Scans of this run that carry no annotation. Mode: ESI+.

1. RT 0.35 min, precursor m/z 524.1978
strong (>30%): 165.055 182.081 136.075
medium (5-30%): 365.106 183.085 166.059 123.044 147.045 137.078 119.049
weak (<5%): 145.050 127.040 163.060 272.064 191.037 366.111

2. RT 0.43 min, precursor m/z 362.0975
strong (>30%): 203.053 185.041 127.038
medium (5-30%): 200.041 261.029 191.040 279.039 219.017 189.008 145.050 85.029 201.007 243.017 237.027 158.996 97.028 177.008 170.999

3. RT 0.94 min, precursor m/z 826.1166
strong (>30%): 622.029
medium (5-30%): 188.070 205.097 623.033 203.055
weak (<5%): 624.041 206.101 540.002

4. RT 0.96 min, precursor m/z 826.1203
strong (>30%): 622.028
medium (5-30%): 188.071 623.033 205.096
weak (<5%): 203.052 189.074 206.101 624.044

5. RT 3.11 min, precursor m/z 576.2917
strong (>30%): 576.292 220.182 414.239
medium (5-30%): 177.054 415.245 125.109 239.179 221.183 238.194
weak (<5%): 264.170

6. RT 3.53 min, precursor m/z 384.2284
strong (>30%): 220.180 147.044 384.228 125.107 238.191
medium (5-30%): 239.174 221.169 148.046
weak (<5%): 126.110 151.125 119.048 238.157 196.187 240.182

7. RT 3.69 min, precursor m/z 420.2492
strong (>30%): 290.138 147.044 204.103 361.210
medium (5-30%): 291.142 197.166 126.090 148.047 362.214 420.251 130.085 215.174
weak (<5%): 292.139 119.050 258.152

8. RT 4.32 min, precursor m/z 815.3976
strong (>30%): 146.059 309.121 815.395 730.310
medium (5-30%): 448.188 283.128 182.081 225.160 147.061 281.129 516.249 731.310 375.172 505.284 136.077 310.128 118.065 798.375

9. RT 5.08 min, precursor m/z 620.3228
strong (>30%): 540.007 477.989 558.016
medium (5-30%): 475.992 393.972 455.988 541.009 415.973 413.976 295.228 331.955 351.960 478.987
weak (<5%): 353.955 395.966 457.984 290.925 559.019

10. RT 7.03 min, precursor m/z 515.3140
strong (>30%): 459.249 104.107
medium (5-30%): 313.275 478.329 146.981 460.252 184.074 515.314
weak (<5%): 86.097 198.967 485.780 216.977 479.340 212.052 314.279 437.196 449.196 105.111

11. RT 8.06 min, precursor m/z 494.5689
strong (>30%): 494.567
medium (5-30%): 140.068 331.172
weak (<5%): 242.285 337.212

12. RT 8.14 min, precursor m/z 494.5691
strong (>30%): 494.568 140.069
medium (5-30%): 331.170
weak (<5%): 141.074 337.205

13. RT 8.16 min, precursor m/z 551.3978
strong (>30%): 374.259 337.205 374.761
medium (5-30%): 197.120 206.124 243.143 149.013 184.074 319.196 338.210 167.023 375.261 355.216 131.002 263.239 369.338 95.087 337.272

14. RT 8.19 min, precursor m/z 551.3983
strong (>30%): 184.074 374.257 337.206 369.336
medium (5-30%): 374.764 206.124 338.210 197.118 243.144 149.014 167.024 370.342 319.196 375.255 185.074 382.334 337.279 263.237

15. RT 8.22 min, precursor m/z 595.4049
strong (>30%): 335.190 317.179
medium (5-30%): 336.193 318.183
weak (<5%): 337.196 353.201

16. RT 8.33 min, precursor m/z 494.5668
strong (>30%): 494.569
medium (5-30%): 363.174
weak (<5%): 441.217 307.111 270.311 335.188 364.178 251.052 336.197 271.326 419.236

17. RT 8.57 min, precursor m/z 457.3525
strong (>30%): 457.352
medium (5-30%): 397.379 337.209 215.181

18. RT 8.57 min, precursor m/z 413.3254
strong (>30%): 413.326
medium (5-30%): 397.381

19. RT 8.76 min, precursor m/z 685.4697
strong (>30%): 685.469
medium (5-30%): 683.448 335.223

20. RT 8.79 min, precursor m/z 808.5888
strong (>30%): 184.074 146.982
medium (5-30%): 808.587 749.511 625.521 626.522 750.511 603.534 751.529 605.550 627.537
weak (<5%): 604.541 185.077 86.096 752.529 506.362 164.989 629.541

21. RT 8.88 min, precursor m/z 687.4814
strong (>30%): 687.483
medium (5-30%): 685.463
weak (<5%): 353.232

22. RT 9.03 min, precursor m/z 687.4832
strong (>30%): 687.482
medium (5-30%): 351.215 685.467 407.241
weak (<5%): 352.217 408.243 337.273 327.224 684.454 338.278 335.224 353.224 350.198

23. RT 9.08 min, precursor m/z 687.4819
strong (>30%): 687.483
medium (5-30%): 685.467 351.213
weak (<5%): 407.243 353.236 337.274 347.168 684.465 409.251 349.202 335.218 597.380 352.217

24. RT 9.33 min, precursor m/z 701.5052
strong (>30%): 701.500 575.507
medium (5-30%): 601.518 699.482 603.536 367.247 576.513 600.516 604.540 423.273 573.493 602.526 605.550
weak (<5%): 263.238 184.073 363.252 123.115 606.556

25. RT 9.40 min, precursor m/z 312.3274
strong (>30%): 312.327
medium (5-30%): 88.077

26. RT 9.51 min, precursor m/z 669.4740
strong (>30%): 669.472
medium (5-30%): 667.457 335.221
weak (<5%): 391.244 317.213 373.237 375.251 336.222 575.503 335.261 319.227 333.206 392.255 666.445 666.507 337.221 161.130 337.272

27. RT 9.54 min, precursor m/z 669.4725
strong (>30%): 669.473
medium (5-30%): 667.457 335.220
weak (<5%): 391.248 317.212 336.226 575.503 373.238 392.254 319.223 666.450 375.251 333.200 331.186 95.086 581.423

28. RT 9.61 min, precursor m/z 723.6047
strong (>30%): 723.604
medium (5-30%): 184.075 148.998 601.519 597.483
weak (<5%): 551.505 598.494 575.507 599.506 552.511 125.000 579.522 600.507 467.259 721.498 576.498 602.530 596.468

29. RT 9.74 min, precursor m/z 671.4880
strong (>30%): 671.489 338.343 669.472
medium (5-30%): 321.315 575.504 339.348 303.304
weak (<5%): 319.227 668.460 333.203 375.245 135.119 240.234 121.101 573.488 282.283 170.152 114.093

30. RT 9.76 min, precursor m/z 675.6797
strong (>30%): 338.343 672.492
medium (5-30%): 321.316 339.348 673.500 303.305 575.507 109.102 254.246 576.510 128.107 322.318 111.119
weak (<5%): 149.134 135.117 123.116 577.526 170.153

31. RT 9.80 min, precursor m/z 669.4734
strong (>30%): 669.471
medium (5-30%): 335.220 333.203 667.464 575.510 667.406 573.492
weak (<5%): 391.240 389.235 666.440 337.273 313.278 646.429 583.394 334.211 194.117 336.223 338.274

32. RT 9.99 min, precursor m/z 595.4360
strong (>30%): 595.437
medium (5-30%): 317.211 315.194 593.405 318.213
weak (<5%): 316.199 277.222 495.407 135.121 261.225

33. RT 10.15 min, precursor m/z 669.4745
strong (>30%): 669.474 623.432 543.369 583.396 624.434 584.402
medium (5-30%): 541.355 544.372 333.205 431.280 651.461 667.413 542.357 542.393 582.426 337.275 652.472 625.439

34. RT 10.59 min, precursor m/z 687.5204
strong (>30%): 687.523
medium (5-30%): 351.254 547.475 407.277 548.481
weak (<5%): 352.255 685.500 337.278 338.279 595.479 613.488 589.490 277.213 313.276 306.278 408.275 353.270 547.387

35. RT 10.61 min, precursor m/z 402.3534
strong (>30%): 137.060 177.092 402.352 138.068 136.053
medium (5-30%): 150.070 191.107 178.097 150.092 163.076
weak (<5%): 139.070 151.072 108.058 149.099 149.056 121.067 107.048 159.078

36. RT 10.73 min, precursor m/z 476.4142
strong (>30%): 167.072 431.354 151.077
medium (5-30%): 207.102 432.362 165.057 221.121 193.086 165.092 249.151 203.106 179.071 137.059 413.344 168.077 305.209 177.092 235.137

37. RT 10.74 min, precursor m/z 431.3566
strong (>30%): 165.092 167.071
medium (5-30%): 177.092 429.377 191.107 205.125 151.078 163.111 165.055 149.099 166.097 207.104 431.358 193.087 233.152 219.139 137.060 137.098

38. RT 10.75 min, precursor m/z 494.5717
strong (>30%): 494.570
medium (5-30%): 187.039
weak (<5%): 453.336 242.284 188.042 454.344 270.317

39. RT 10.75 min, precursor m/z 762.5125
strong (>30%): 184.075 164.010 762.511 621.491 599.509 719.468
medium (5-30%): 120.967 622.495 600.514 720.477 439.225 760.595
weak (<5%): 185.076 623.499 721.474 263.239 457.240 601.515

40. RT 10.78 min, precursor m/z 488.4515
strong (>30%): 121.066 488.451
medium (5-30%): 138.093 122.069
weak (<5%): 139.096 368.391

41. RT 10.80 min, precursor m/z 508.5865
strong (>30%): 508.586
weak (<5%): 506.572 505.531

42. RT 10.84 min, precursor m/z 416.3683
strong (>30%): 151.076 416.368
medium (5-30%): 150.068 191.108 152.082
weak (<5%): 177.092 123.082 164.084 192.113 122.073 205.123

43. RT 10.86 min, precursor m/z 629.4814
strong (>30%): 629.480
medium (5-30%): 317.211 337.277 373.239
weak (<5%): 615.507 313.265 339.297 179.143 374.248 175.146 277.221 147.121 205.160 99.085 318.214 353.276 319.219

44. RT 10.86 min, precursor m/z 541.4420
strong (>30%): 191.082 541.440
medium (5-30%): 173.071 155.062 148.041 162.054 192.082 156.070 538.627
weak (<5%): 176.074 416.365 146.057 175.087

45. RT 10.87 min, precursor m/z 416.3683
strong (>30%): 151.076
medium (5-30%): 416.368 150.069 191.108 152.081
weak (<5%): 177.092 123.081 164.084 122.074 192.112 205.124

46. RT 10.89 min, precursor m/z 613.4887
strong (>30%): 613.489
medium (5-30%): 109.103 261.220 149.132 137.136 175.152 241.197 147.119 335.260 259.211 339.288 595.477 337.283 333.244 135.118 121.102 133.101 161.135

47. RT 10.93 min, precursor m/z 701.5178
strong (>30%): 575.509 576.511
medium (5-30%): 577.515 239.239 313.274 183.042 603.542 337.277 109.103 263.240 95.087 604.538
weak (<5%): 151.151 155.012 576.442 245.231 137.135 601.525

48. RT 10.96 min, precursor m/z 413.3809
strong (>30%): 151.076 410.476
medium (5-30%): 411.480 191.107 150.068 152.081 135.118 149.134 177.091
weak (<5%): 109.102 177.163 107.085 122.072 123.082 203.180 121.103 189.166 163.150

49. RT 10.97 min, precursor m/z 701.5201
strong (>30%): 575.508 576.510
medium (5-30%): 313.277 577.516 603.538 183.042 263.241 337.274 239.238 109.103
weak (<5%): 135.119 605.551 601.523 95.083 81.071 240.241 698.448 121.103

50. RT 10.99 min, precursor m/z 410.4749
strong (>30%): 410.476 408.423
medium (5-30%): 156.139
weak (<5%): 186.219 151.075 107.086 157.141

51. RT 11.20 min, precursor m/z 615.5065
strong (>30%): 615.507
medium (5-30%): 337.279 335.263 597.496 261.220 159.119 121.103 135.120 149.134 95.088 598.498 338.280 83.089

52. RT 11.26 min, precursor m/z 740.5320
strong (>30%): 599.511 600.513
medium (5-30%): 601.517 263.240 337.275 306.287
weak (<5%): 95.089 600.436

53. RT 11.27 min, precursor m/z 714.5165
strong (>30%): 573.494 574.496 711.439
medium (5-30%): 712.439 313.277 619.475 597.493 163.151 575.513 598.498 589.539
weak (<5%): 109.102 261.220 304.264 123.118

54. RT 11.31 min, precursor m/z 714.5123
strong (>30%): 573.494 574.496 711.435
medium (5-30%): 712.443 619.476 597.494 313.276 239.238 335.259 107.088 589.513
weak (<5%): 575.491 163.154 131.088 620.469 304.264 598.503 263.243

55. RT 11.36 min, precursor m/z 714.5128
strong (>30%): 573.494 574.497 619.475 597.495
medium (5-30%): 711.436 712.439 575.505 313.275 620.479 598.498 589.518 120.968
weak (<5%): 95.085 135.120 304.264 123.119 163.147 239.237

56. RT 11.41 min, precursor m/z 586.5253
strong (>30%): 306.282
medium (5-30%): 324.292 307.284 308.296 325.296
weak (<5%): 326.305 304.268

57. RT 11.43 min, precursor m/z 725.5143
strong (>30%): 148.999 725.517 723.499 597.489 599.507
medium (5-30%): 577.522 600.512 601.524 575.506 598.492 603.539 167.007 576.518 443.254 578.533 469.274
weak (<5%): 602.523 467.261

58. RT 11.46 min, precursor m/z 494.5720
strong (>30%): 494.571
weak (<5%): 187.038 492.308 491.300

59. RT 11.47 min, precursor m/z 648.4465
strong (>30%): 648.113 648.447 648.779
medium (5-30%): 647.433 647.763
weak (<5%): 648.586

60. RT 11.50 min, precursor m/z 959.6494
strong (>30%): 959.643
medium (5-30%): 957.688
weak (<5%): 533.335 707.457 737.516

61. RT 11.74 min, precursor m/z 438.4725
strong (>30%): 438.472
medium (5-30%): 436.460
weak (<5%): 214.215 242.251 200.203 228.233

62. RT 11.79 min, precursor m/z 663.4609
strong (>30%): 495.272 551.335 607.398 496.276
medium (5-30%): 552.339 439.209 608.401 663.461 440.213 497.280 383.146 553.345
weak (<5%): 609.403

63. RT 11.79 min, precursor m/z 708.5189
strong (>30%): 607.398 663.460 551.335 495.272 664.464 608.400 552.337
medium (5-30%): 496.275 439.210 609.403 665.465 553.342
weak (<5%): 708.516 497.278 440.212

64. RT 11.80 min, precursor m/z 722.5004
strong (>30%): 685.444 607.398 551.335 663.460 495.272 608.401
medium (5-30%): 686.446 664.465 552.339 496.276 439.208 665.468 609.405 553.342
weak (<5%): 149.000 497.282 440.215

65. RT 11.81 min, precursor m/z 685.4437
strong (>30%): 685.443

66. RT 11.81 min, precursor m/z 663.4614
strong (>30%): 495.272 551.335 607.398 496.276
medium (5-30%): 552.338 439.209 608.401 663.461 440.212 553.343 383.146
weak (<5%): 497.278 609.407

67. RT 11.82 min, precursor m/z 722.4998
strong (>30%): 685.444 607.398 551.334 663.462 495.273 608.401
medium (5-30%): 664.465 686.447 552.338 496.274 439.207 553.341 665.469 609.404
weak (<5%): 149.000 497.279

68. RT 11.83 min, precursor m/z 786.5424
strong (>30%): 124.088 125.084
medium (5-30%): 607.397 663.463 551.334 123.093 495.273 664.465 608.400 552.340 184.075
weak (<5%): 496.273 127.088 609.403 439.204 553.340 126.081

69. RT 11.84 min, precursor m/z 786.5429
strong (>30%): 124.088 125.084
medium (5-30%): 607.397 663.461 551.334 123.093 495.272 184.074 664.461 608.400 552.337
weak (<5%): 127.088 496.276 126.086 609.402 665.473

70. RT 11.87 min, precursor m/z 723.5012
strong (>30%): 685.443 551.334 607.396 495.273 148.999 663.458
medium (5-30%): 608.401 686.449 723.505 552.338 599.510 664.462 577.528 600.508 496.274 597.493 721.476 439.206

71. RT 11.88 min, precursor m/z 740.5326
strong (>30%): 599.508 600.516
medium (5-30%): 601.519 306.286 337.278 263.239
weak (<5%): 738.522 339.288 608.407 495.296 617.468 133.105 551.328

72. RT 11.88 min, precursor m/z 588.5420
strong (>30%): 306.283 308.298
medium (5-30%): 326.309 307.283 309.301 324.292 310.310 325.298
weak (<5%): 327.320 585.513

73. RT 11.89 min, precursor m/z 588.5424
strong (>30%): 306.283 308.297
medium (5-30%): 324.293 326.309 307.286 309.296 310.311 327.316
weak (<5%): 306.214

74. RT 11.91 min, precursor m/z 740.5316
strong (>30%): 599.509 600.514
medium (5-30%): 601.522 737.503 263.238 551.511 306.276 337.274 617.460 95.086
weak (<5%): 149.136

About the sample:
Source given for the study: food metagenome
Instrument: maXis
Preparation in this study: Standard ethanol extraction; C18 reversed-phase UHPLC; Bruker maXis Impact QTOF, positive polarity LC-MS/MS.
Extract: ethanol
Method: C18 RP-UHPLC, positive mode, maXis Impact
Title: GFOP - Food - Plate11 grain nut
Repository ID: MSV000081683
